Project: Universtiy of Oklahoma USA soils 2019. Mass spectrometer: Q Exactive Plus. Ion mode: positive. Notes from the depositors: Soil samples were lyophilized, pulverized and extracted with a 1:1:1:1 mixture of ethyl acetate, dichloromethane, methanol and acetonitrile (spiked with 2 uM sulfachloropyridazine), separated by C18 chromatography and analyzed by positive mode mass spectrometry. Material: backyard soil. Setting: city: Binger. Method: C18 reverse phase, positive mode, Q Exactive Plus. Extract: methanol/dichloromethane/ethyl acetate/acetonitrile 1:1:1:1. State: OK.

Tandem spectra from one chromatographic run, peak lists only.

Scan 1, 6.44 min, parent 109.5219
69.045, 2.9;
72.938, 4.6;
77.999, 14.2;
86.007, 3.2;
87.004, 100.0;
90.948, 2.8;
96.010, 11.0;
98.014, 2.8

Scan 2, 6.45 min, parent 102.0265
56.965, 100.0;
70.013, 17.6;
79.018, 50.0;
88.024, 25.1

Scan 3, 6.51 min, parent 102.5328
56.965, 100.0;
70.013, 12.3;
79.018, 40.2;
88.023, 21.9

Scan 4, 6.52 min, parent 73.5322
52.159, 9.0;
55.325, 7.7;
56.050, 100.0;
56.058, 15.3;
57.034, 38.4;
58.491, 8.4

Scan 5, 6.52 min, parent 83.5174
51.994, 51.3;
56.050, 100.0

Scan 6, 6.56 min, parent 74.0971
51.981, 0.6;
56.050, 17.7;
57.034, 6.4;
57.071, 3.2;
74.097, 100.0

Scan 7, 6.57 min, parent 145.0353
60.987, 4.2;
62.930, 11.1;
78.997, 5.1;
84.960, 3.9;
97.008, 13.6;
103.956, 3.8;
104.009, 4.1;
121.966, 26.2;
122.019, 100.0;
145.035, 21.4

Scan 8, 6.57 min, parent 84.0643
56.050, 100.0;
67.055, 4.4;
71.891, 5.5

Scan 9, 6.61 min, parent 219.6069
56.965, 100.0;
57.071, 60.6;
135.038, 12.5;
164.077, 20.2;
175.112, 14.0;
176.077, 28.8;
185.083, 38.8;
194.088, 17.7;
199.093, 16.4;
208.099, 29.6

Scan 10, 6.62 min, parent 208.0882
56.965, 2.7;
84.960, 100.0;
102.971, 15.7;
120.981, 4.2;
125.986, 18.2;
143.997, 24.3;
167.013, 9.0;
184.969, 2.4

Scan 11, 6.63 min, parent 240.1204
56.965, 100.0;
57.071, 31.3;
84.960, 20.8;
105.034, 28.0;
164.078, 17.4;
175.112, 18.3;
176.077, 22.9;
185.083, 29.5;
199.094, 22.3;
208.099, 54.7

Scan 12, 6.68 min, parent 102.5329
56.965, 100.0;
70.013, 9.3;
79.018, 43.7;
88.023, 20.9
